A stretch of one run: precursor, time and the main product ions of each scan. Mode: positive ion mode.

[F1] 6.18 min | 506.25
72.0814 137
90.9772 48
92.0464 61
107.9671 42
159.0755 104
201.1232 50
249.1077 154
258.1440 42
350.8797 43
368.8871 179
400.8510 59
410.8411 44
414.8406 51
424.8253 58
428.8514 999
429.8501 243
430.8504 243
433.8240 41
438.8477 208
440.8183 41
446.8630 664
447.8680 209
448.8521 130
451.8675 116
456.8598 380
464.8732 66
466.8415 418
484.8513 301

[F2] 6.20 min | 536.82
91.0574 142
92.0464 78
97.0284 46
107.9669 136
167.0550 300
223.0631 58
239.0939 149
299.0607 999
300.0613 326
301.0581 189
344.9757 75
359.0257 74
360.0270 49
368.8821 49
415.0366 197
416.0309 46
428.8513 328
446.8597 319
452.8895 51
454.3049 50
464.8683 58
467.8005 168
474.8036 41
477.7840 87
485.8118 202
495.7958 167
496.7986 55
513.8051 46

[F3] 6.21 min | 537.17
91.0576 96
107.9666 123
167.0548 239
223.0623 34
239.0944 37
281.0487 37
282.9043 51
299.0599 679
300.0614 228
301.0571 93
344.9737 46
359.0270 45
368.8838 40
410.8406 124
415.0338 106
416.0348 32
428.8518 999
446.8619 882
451.8694 41
464.8734 196
467.7994 102
485.8120 138
495.7970 119
513.8073 41

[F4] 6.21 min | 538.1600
107.9668 43
167.0548 145
282.9041 39
299.0603 264
300.0604 126
301.0579 106
364.9462 33
368.8838 83
410.8409 72
428.8514 999
429.8497 177
446.8615 761
447.8632 129
451.8649 62
452.8256 93
464.8709 165
467.8010 73
485.8076 34
495.7983 91

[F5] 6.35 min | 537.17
107.9666 102
167.0543 215
282.9039 45
299.0603 683
300.0612 191
301.0578 102
344.9763 45
364.9457 34
368.8837 89
374.9001 31
410.8423 112
415.0348 145
416.0355 34
417.0290 34
428.8517 999
446.8624 782
451.8674 32
464.8730 158
467.7982 93
481.8119 34
485.8100 140
487.8093 31
495.7948 108
496.8003 35

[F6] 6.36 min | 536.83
91.0578 65
107.9668 60
167.0547 388
191.8571 41
203.0663 42
239.0937 135
281.0498 46
299.0600 999
300.0595 296
301.0582 84
344.9772 68
359.0268 141
415.0344 231
416.0356 62
417.0337 41
421.8266 49
428.8491 308
446.8650 282
452.8815 60
467.8000 158
468.7990 52
472.8026 56
476.7909 42
485.8136 138
495.7970 220
496.8040 50
507.8191 47
513.8052 46

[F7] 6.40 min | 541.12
72.0810 60
107.9669 82
146.1506 48
192.9312 52
208.1621 52
301.0598 82
358.3880 53
411.8474 76
428.8497 495
429.8484 311
430.8480 457
445.3063 65
446.8067 71
446.8634 568
447.8610 318
448.8595 431
452.8251 107
462.2974 58
496.8181 65
500.7802 68
541.1197 999

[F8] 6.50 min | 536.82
90.9772 49
91.0574 62
107.9668 65
149.0439 43
167.0544 282
168.0543 48
194.1096 35
239.0929 69
281.0517 54
299.0606 999
300.0612 270
301.0589 158
344.9750 169
355.7061 35
359.0275 72
403.8471 36
415.0351 216
416.0377 53
428.8507 297
446.8605 301
454.8208 38
467.8062 127
477.7818 63
482.3261 38
485.8099 141
495.7977 169
506.8189 45
508.8179 52

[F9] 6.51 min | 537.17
91.0579 37
107.9667 165
167.0549 222
239.0940 44
299.0603 756
300.0599 175
300.9144 32
301.0602 108
344.9773 35
359.0262 84
368.8850 100
410.8426 82
415.0354 141
416.0340 41
417.0343 32
428.8514 999
446.8617 998
446.9201 43
451.8669 42
464.8741 203
467.8029 107
468.8064 47
469.8827 39
477.7926 34
485.8125 156
495.7995 111
496.8025 35
497.8011 34

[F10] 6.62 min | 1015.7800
178.1850 49
305.7721 67
326.0732 75
461.7455 70
850.7427 113
851.2470 102
853.7110 129
1015.7786 999

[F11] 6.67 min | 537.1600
91.0577 48
107.9667 97
149.0447 45
167.0547 214
223.0612 34
239.0939 105
281.0487 32
282.9059 71
299.0600 667
300.0622 157
300.9154 41
301.0580 132
344.9755 32
359.0269 86
368.8848 48
410.8417 129
415.0352 106
416.0335 39
428.8513 999
446.8618 719
451.8627 41
464.8707 166
467.8007 53
469.8020 33
477.7864 37
485.8133 90
495.7990 53
496.7973 34

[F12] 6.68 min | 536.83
81.0342 39
91.0576 56
107.9665 130
149.0440 58
167.0548 353
223.0611 33
239.0933 60
281.0497 41
282.9042 43
299.0604 999
300.0603 287
300.9116 35
301.0585 126
344.9755 115
359.0305 91
415.0354 217
416.0394 111
428.8488 271
446.8620 256
462.3106 38
464.8721 55
467.8008 162
485.8101 66
493.8110 35
495.7969 166
496.8074 73
506.8166 47
535.1611 39

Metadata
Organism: Nostoc punctiforme
Mass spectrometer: Q Exactive
Preparation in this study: Colonies and surrounding agar extracted; analysed by UPLC-MS on a Q Exactive.
This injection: strain: ATCC 29133 (PCC 73102); genotype: pks2 knockout; extract: agar surrounding colonies
Data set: Nostoc punctiforme ATCC 29133
Accession: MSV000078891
